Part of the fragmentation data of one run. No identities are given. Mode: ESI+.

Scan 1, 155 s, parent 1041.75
strong (>30%): 1040.7454 1041.7478
weak (<5%): 1040.2896

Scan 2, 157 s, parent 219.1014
strong (>30%): 174.0673 189.0907 201.0908 219.1012
medium (5-30%): 129.0698 131.0854 141.0696 157.0646 159.0802 169.0644

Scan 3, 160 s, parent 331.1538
strong (>30%): 137.0595 151.0750 189.0905 227.1063 253.0851 255.1015
medium (5-30%): 163.0750 195.0799 221.0954 253.1220

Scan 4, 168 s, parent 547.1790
strong (>30%): 353.0988 385.1251
medium (5-30%): 114.0915 121.0647 143.0466 233.0419 265.0683 311.0876 386.1297 547.1782

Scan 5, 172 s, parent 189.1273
strong (>30%): 133.1009 174.1035 189.1270
medium (5-30%): 119.0855 147.0802 147.1165 156.0932 161.1321 171.1164 187.1112

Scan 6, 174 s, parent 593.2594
strong (>30%): 175.0387 207.0648
medium (5-30%): 114.0912
weak (<5%): 119.0490 130.0591 147.0431 176.0457 208.0684

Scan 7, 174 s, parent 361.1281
strong (>30%): 137.0595
medium (5-30%): 91.0545 119.0493 165.0546
weak (<5%): 114.0914 138.0625 180.8042 326.9748

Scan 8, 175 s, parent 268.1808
strong (>30%): 74.0969 195.0915
medium (5-30%): 175.1227 268.1802
weak (<5%): 75.1002 196.0950

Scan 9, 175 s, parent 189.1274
strong (>30%): 133.1009 174.1037 189.1271
medium (5-30%): 119.0857 143.0853 145.1008 147.0801 147.1165 161.1323 171.1163

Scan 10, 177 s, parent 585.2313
strong (>30%): 585.2300
medium (5-30%): 379.0993
weak (<5%): 114.0916 129.0411 226.8390 334.3223 447.8401 510.8434 531.4895 548.0527

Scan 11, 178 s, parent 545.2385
strong (>30%): 177.0545
medium (5-30%): 145.0284
weak (<5%): 71.9813 128.0113 147.1160 174.1030 178.0583 189.1284 207.1382

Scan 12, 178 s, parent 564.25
strong (>30%): 177.0546
medium (5-30%): 114.0916 145.0282 178.0584
weak (<5%): 142.0564 363.3161 380.9452 516.0074

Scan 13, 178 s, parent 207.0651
strong (>30%): 91.0546 119.0492 147.0438 175.0387
medium (5-30%): 149.0959 179.0698 184.9689 189.1271 192.0411 207.0649

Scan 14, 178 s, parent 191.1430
strong (>30%): 107.0856 109.1013 131.0853 135.0802 173.1321 191.1426
medium (5-30%): 64.0925 109.0647 121.1012 133.1010

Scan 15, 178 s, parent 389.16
strong (>30%): 177.0545 181.0493
medium (5-30%): 55.0185 114.0914 137.0595 149.0594 167.0699 175.0751 189.0909 209.0805

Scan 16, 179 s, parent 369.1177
strong (>30%): 175.0388 207.0650
medium (5-30%): 69.0340 81.0338 85.0290 109.0288 114.0914 119.0492 147.0440
weak (<5%): 208.0693

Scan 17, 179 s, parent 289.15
strong (>30%): 195.0914
medium (5-30%): 94.0654 196.0949 289.1523
weak (<5%): 92.0496

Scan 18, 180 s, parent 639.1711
strong (>30%): 301.0701
medium (5-30%): 145.0283 177.0542 302.0736
weak (<5%): 178.0576 286.0466

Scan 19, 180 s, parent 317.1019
strong (>30%): 107.0493 137.0595 181.0492 243.1012
medium (5-30%): 244.1046 256.0727 270.0899 271.0958 302.0416
weak (<5%): 135.0441

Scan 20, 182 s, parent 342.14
strong (>30%): 137.0595 187.0751 263.1063 271.0954 291.1007
medium (5-30%): 175.0752 189.0907 239.0702 270.0884 292.1047

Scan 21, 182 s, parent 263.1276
strong (>30%): 143.0853 171.0802 175.0752
medium (5-30%): 177.0909 203.1065
weak (<5%): 128.0625 172.0836 176.0779 188.0838

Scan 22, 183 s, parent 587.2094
strong (>30%): 587.2087
medium (5-30%): 349.0881 407.1471 565.4602
weak (<5%): 79.0168 187.8799 203.0525 212.9331 379.1031 552.2739

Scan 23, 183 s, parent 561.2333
strong (>30%): 177.0544
medium (5-30%): 114.0913 145.0283
weak (<5%): 146.0324 205.1222 228.1602 268.1958 317.0674 430.5076 512.3679

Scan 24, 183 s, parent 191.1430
strong (>30%): 133.1011 173.1324 191.1428
medium (5-30%): 69.0339 107.0857 109.1012 121.1012 131.0853 135.0804 149.1323

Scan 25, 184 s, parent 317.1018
strong (>30%): 107.0492 137.0596 181.0496 243.1012 302.0419
medium (5-30%): 246.8541 256.0731 271.0959
weak (<5%): 151.0764

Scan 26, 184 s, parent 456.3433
strong (>30%): 114.0914 228.1587
medium (5-30%): 209.1636 227.1760 245.1851 341.2447 358.2695
weak (<5%): 96.0810 115.0949 340.2590

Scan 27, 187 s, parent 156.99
strong (>30%): 106.9920 115.9640 125.0023
medium (5-30%): 53.9397 74.9379 78.9973 92.9482 97.0077 126.9553 133.9743

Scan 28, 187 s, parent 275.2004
strong (>30%): 81.0701 93.0700 105.0700 119.0854 133.1010 145.1007 147.1165 275.1996
medium (5-30%): 159.1166 161.1324

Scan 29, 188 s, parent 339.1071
strong (>30%): 145.0282 177.0543
medium (5-30%): 81.0338 85.0288 109.0285
weak (<5%): 69.0340 178.0569

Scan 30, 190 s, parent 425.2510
strong (>30%): 425.2515
medium (5-30%): 95.0854 114.0913 236.1691 281.0427

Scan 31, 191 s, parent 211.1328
strong (>30%): 67.0547 81.0702 91.0545 105.0700 119.0856 121.1011 123.1167 147.1165 157.1008
medium (5-30%): 175.1113

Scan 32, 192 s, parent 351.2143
strong (>30%): 351.2136
weak (<5%): 67.0546 81.0700 114.0917 287.1888 333.2024

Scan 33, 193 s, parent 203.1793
strong (>30%): 95.0858 105.0700 109.1012 119.0855 133.1008 147.1165 161.1322 203.1791
medium (5-30%): 81.0702 107.0855

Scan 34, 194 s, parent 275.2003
strong (>30%): 79.0546 81.0702 95.0858 105.0698 107.0858 119.0857 133.1009 147.1164 159.1167 275.1999

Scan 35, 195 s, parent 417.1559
strong (>30%): 167.0701 181.0489 417.1556
medium (5-30%): 64.0662 64.0699 98.0967 173.0594 182.1531 191.0703
weak (<5%): 114.0916

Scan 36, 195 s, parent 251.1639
strong (>30%): 187.1480
medium (5-30%): 93.0701 95.0857 131.0855 145.1010 159.1166 205.1584 215.1423 233.1527 251.1647

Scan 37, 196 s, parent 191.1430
strong (>30%): 107.0856 109.1013 121.1011 131.0851 133.1012 147.1167 173.1322 191.1426
medium (5-30%): 71.0496 105.0701

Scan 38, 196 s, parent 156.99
strong (>30%): 106.9921 115.9641 125.0025
medium (5-30%): 53.9397 74.9380 78.9974 92.9483 97.0079 126.9554 133.9745

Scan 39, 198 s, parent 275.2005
strong (>30%): 81.0702 91.0545 93.0703 95.0858 105.0700 107.0856 119.0856 133.1010 147.1166 275.1998

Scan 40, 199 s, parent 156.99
strong (>30%): 74.9380 106.9921 115.9642 125.0025
medium (5-30%): 53.9398 78.9974 92.9484 97.0079 126.9553 133.9745

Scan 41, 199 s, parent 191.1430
strong (>30%): 107.0857 135.0804 173.1324 191.1426
medium (5-30%): 105.9631 109.1014 121.1011 131.0853 133.1012 145.1010

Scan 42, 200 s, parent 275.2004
strong (>30%): 81.0703 91.0545 93.0702 105.0700 107.0857 119.0855 133.1010 145.1009 147.1167 275.2000

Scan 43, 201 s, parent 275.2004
strong (>30%): 81.0703 91.0545 93.0702 105.0700 107.0857 119.0855 133.1010 145.1010 147.1167 275.2000

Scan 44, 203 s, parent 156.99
strong (>30%): 74.9380 106.9921 115.9641 125.0025
medium (5-30%): 53.9397 78.9974 92.9484 97.0079 126.9554 133.9745

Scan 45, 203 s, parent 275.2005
strong (>30%): 81.0703 91.0545 93.0701 95.0859 105.0700 107.0857 119.0856 133.1010 147.1167 275.2000

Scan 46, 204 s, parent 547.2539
strong (>30%): 63.9837 177.0544
medium (5-30%): 76.9749 91.8830 125.1599 133.1012 145.0281 176.9625 364.3558

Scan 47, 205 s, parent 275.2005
strong (>30%): 81.0703 91.0545 93.0701 105.0700 107.0858 119.0856 133.1011 147.1165 159.1167 275.2002

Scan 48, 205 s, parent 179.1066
strong (>30%): 107.0856 133.1011 161.0958 179.1063
medium (5-30%): 93.0701 105.0699 134.9558 150.9510 155.9745 174.9847

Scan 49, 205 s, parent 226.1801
strong (>30%): 81.0703 83.0859 95.0858 97.1015 107.0857 121.1012 163.1480 180.1743
medium (5-30%): 93.0702 226.1799

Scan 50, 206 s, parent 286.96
strong (>30%): 63.0002 64.9972 98.9843 124.9996 160.9762
medium (5-30%): 162.9732 195.0907 222.9688
weak (<5%): 224.9647 256.2720

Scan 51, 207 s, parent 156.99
strong (>30%): 106.9920 115.9641 125.0024
medium (5-30%): 53.9397 74.9380 78.9974 92.9483 97.0078 126.9552 133.9744

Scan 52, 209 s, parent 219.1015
strong (>30%): 174.0673 189.0906 201.0906 219.1012
medium (5-30%): 64.9570 131.0856 141.0698 157.0644 159.0800 169.0643

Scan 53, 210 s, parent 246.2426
strong (>30%): 246.2422
medium (5-30%): 70.0654 88.0760 106.0864 228.2318
weak (<5%): 57.0705 102.0915 107.0852 145.1008 183.9244

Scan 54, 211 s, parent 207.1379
strong (>30%): 109.0649 111.0805 115.9640 119.0858 147.1166 149.0958 151.0753 184.9690 189.1272 207.1371

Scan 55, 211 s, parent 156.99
strong (>30%): 74.9380 106.9921 115.9641 125.0024
medium (5-30%): 53.9397 78.9974 92.9483 97.0078 126.9554 133.9744

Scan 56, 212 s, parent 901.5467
strong (>30%): 545.2176
medium (5-30%): 499.2120 517.2233 529.2228 546.2191 555.2015 573.2120 605.2347
weak (<5%): 518.2253 535.2293

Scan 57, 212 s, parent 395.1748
strong (>30%): 98.0966 311.1165
medium (5-30%): 182.1535
weak (<5%): 312.1197

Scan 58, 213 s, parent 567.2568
strong (>30%): 447.2130 507.2333 567.2554
medium (5-30%): 114.0917 260.2453 369.0262 403.2242 420.6502 448.2186 508.2339

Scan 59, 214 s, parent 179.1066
strong (>30%): 107.0857 133.1010 161.0958 179.1064
medium (5-30%): 93.0701 105.0701 121.0648 134.9560 155.9746 174.9847

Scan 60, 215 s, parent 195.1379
strong (>30%): 67.0548 81.0703 90.9480 93.0703 95.0858 107.0857 118.9250 133.1009 135.1168 195.1373

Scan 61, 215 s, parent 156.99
strong (>30%): 74.9380 106.9921 115.9641 125.0025
medium (5-30%): 53.9397 78.9974 92.9484 97.0079 126.9553 133.9745

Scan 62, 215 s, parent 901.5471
strong (>30%): 545.2175
medium (5-30%): 499.2097 517.2234 518.2244 529.2228 535.2316 546.2202 555.2015 573.2125 605.2419

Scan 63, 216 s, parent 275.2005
strong (>30%): 64.0746 81.0702 91.0544 95.0858 105.0702 107.0854 119.0857 133.1011 147.1165 275.2002

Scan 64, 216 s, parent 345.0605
strong (>30%): 313.0337 330.0363 345.0599
medium (5-30%): 285.0388 314.0387 315.0129 331.0397
weak (<5%): 301.0335 312.0257 329.0276

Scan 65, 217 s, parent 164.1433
strong (>30%): 113.9638 164.1430
medium (5-30%): 55.9352 72.9376 90.9481 131.9741
weak (<5%): 100.0245 105.9347 107.0852 131.0488

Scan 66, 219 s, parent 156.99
strong (>30%): 74.9380 106.9921 115.9641 125.0024
medium (5-30%): 53.9397 78.9974 92.9483 97.0078 126.9553 133.9745

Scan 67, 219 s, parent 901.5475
strong (>30%): 545.2180
medium (5-30%): 499.2130 517.2236 518.2238 529.2230 546.2245 555.2007 573.2117 574.2148 605.2386

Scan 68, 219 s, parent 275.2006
strong (>30%): 81.0703 91.0546 105.0701 107.0857 119.0856 131.0855 133.1011 147.1166 275.2000
medium (5-30%): 95.0857

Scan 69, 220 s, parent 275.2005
strong (>30%): 81.0702 91.0544 93.0700 95.0857 105.0700 107.0856 119.0856 133.1011 147.1166 275.2002

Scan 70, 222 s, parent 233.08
strong (>30%): 129.0699 157.0647 174.0675 175.0751 187.0751 189.0909
medium (5-30%): 131.0854 158.0714 163.1114 233.0802

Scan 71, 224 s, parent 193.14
strong (>30%): 119.0492
medium (5-30%): 100.0760 120.0525 193.1416
weak (<5%): 72.0449

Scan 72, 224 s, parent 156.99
strong (>30%): 74.9381 106.9922 115.9642 125.0026
medium (5-30%): 69.0704 78.9975 92.9484 97.0079 126.9555 133.9745

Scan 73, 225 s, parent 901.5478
strong (>30%): 545.2186 573.2135
medium (5-30%): 499.2114 517.2225 518.2279 529.2226 546.2222 555.2031 574.2125 605.2399

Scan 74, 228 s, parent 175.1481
strong (>30%): 119.0856 133.1010 175.1479
medium (5-30%): 69.0703 81.0703 93.0702 95.0859 105.0700 107.0857 147.1165

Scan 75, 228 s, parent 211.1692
strong (>30%): 71.0496 107.0858 135.1172
medium (5-30%): 81.0702 95.0858 105.0700 109.1011 133.1009 175.1481 193.0749

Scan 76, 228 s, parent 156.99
strong (>30%): 74.9380 106.9921 115.9641 125.0025
medium (5-30%): 53.9397 78.9973 92.9484 97.0079 126.9553 133.9745

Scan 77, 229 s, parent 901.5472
strong (>30%): 545.2178
medium (5-30%): 499.2134 517.2231 518.2272 529.2237 546.2222 555.1995 563.2259 573.2133 605.2376

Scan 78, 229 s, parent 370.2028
strong (>30%): 58.0658 106.0653
medium (5-30%): 313.1433 370.2021
weak (<5%): 72.0814 107.0685 195.0914 265.1437

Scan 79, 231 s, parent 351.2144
strong (>30%): 351.2136
medium (5-30%): 95.0855 281.1302
weak (<5%): 107.0866 109.0659 147.0431 222.1957 251.3121

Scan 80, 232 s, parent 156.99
strong (>30%): 74.9380 106.9921 115.9641 125.0025
medium (5-30%): 53.9397 78.9975 92.9484 97.0078 126.9555 133.9744

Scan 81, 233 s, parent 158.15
strong (>30%): 55.9351 102.0916 106.9921 125.0025 128.9507 158.1538
medium (5-30%): 57.0705 97.0079 117.9596 135.9452

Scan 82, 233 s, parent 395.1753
strong (>30%): 98.0967 311.1168
medium (5-30%): 182.1538

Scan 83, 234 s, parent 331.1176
strong (>30%): 121.0648 257.1169
medium (5-30%): 149.0595 181.0493 285.1117
weak (<5%): 122.0681 258.1201 270.0881 284.1042

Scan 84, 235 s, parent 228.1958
strong (>30%): 81.0703 83.0859 95.0859 109.1014 212.0651
medium (5-30%): 55.0549 67.0548 69.0704 97.1015 175.1477

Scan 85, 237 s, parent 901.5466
strong (>30%): 545.2184
medium (5-30%): 499.2125 517.2226 518.2281 529.2230 546.2204 555.2013 563.2290 573.2116 605.2394

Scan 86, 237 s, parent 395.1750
strong (>30%): 98.0967 311.1168
medium (5-30%): 182.1538
weak (<5%): 312.1188

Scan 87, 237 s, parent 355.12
strong (>30%): 135.0439 137.0595 160.0517
medium (5-30%): 131.0492 161.0590 203.0705 219.0801 247.0752 305.0801 319.0960

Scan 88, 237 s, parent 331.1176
strong (>30%): 121.0648 257.1168
medium (5-30%): 181.0492 285.1120
weak (<5%): 122.0681 149.0595 258.1218 270.0875 285.8530

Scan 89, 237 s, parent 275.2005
strong (>30%): 81.0703 91.0545 93.0702 105.0700 107.0856 119.0856 133.1010 147.1166 159.1165 275.2001

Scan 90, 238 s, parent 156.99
strong (>30%): 74.9380 106.9921 115.9641 125.0025
medium (5-30%): 78.9975 92.9484 97.0079 102.0915 126.9555 133.9744

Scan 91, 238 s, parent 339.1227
strong (>30%): 131.0491 135.0440 163.0751 289.0853
medium (5-30%): 137.0596 149.0595 175.0386 261.0907 291.1007 303.1010

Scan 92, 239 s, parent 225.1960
strong (>30%): 100.1123 225.1958
medium (5-30%): 61.0403 83.0859 143.1176
weak (<5%): 55.0548 101.1157 156.9753

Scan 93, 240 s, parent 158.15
strong (>30%): 55.9351 106.9921 125.0025 128.9507 135.9452
medium (5-30%): 78.9975 97.0079 117.9595 146.9611 158.1537

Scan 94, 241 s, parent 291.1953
strong (>30%): 79.0547 81.0703 93.0702 109.0649 117.0699 119.0855 131.0854 135.0803 145.1010 147.0802

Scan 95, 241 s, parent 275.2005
strong (>30%): 81.0704 91.0546 95.0858 105.0701 119.0855 133.1011 145.1010 147.1166 275.2000
medium (5-30%): 93.0702

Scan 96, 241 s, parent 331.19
strong (>30%): 121.0648 257.1165
medium (5-30%): 149.0597 181.0491 285.1111 285.8521 331.1859
weak (<5%): 119.0862 271.1671 308.8997

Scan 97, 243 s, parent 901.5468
strong (>30%): 545.2178
medium (5-30%): 499.2126 517.2224 518.2239 529.2221 535.2327 546.2220 561.2112 573.2126 605.2402

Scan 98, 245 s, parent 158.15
strong (>30%): 55.9351 97.0079 106.9921 125.0025 128.9507 135.9452
medium (5-30%): 78.9975 117.9596 146.9611 158.1538

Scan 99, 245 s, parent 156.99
strong (>30%): 74.9380 106.9921 115.9641 125.0025
medium (5-30%): 78.9975 92.9483 97.0078 126.9553 133.9745
weak (<5%): 53.9397

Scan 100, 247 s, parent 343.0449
strong (>30%): 240.2316 313.0334 328.0209 343.0444
medium (5-30%): 285.0383 299.0187 312.0266 312.9979 327.0121 329.0241

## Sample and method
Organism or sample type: Euphorbiaceae
Acquired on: Q-Exactive Plus
Preparation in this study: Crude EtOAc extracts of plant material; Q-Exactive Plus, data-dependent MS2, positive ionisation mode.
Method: Q-Exactive Plus, ddMS2, positive mode
Material: plant crude extract
Setting: New Caledonia
Extract: ethyl acetate
Title: New Caledonian Euphorbiaceae part1
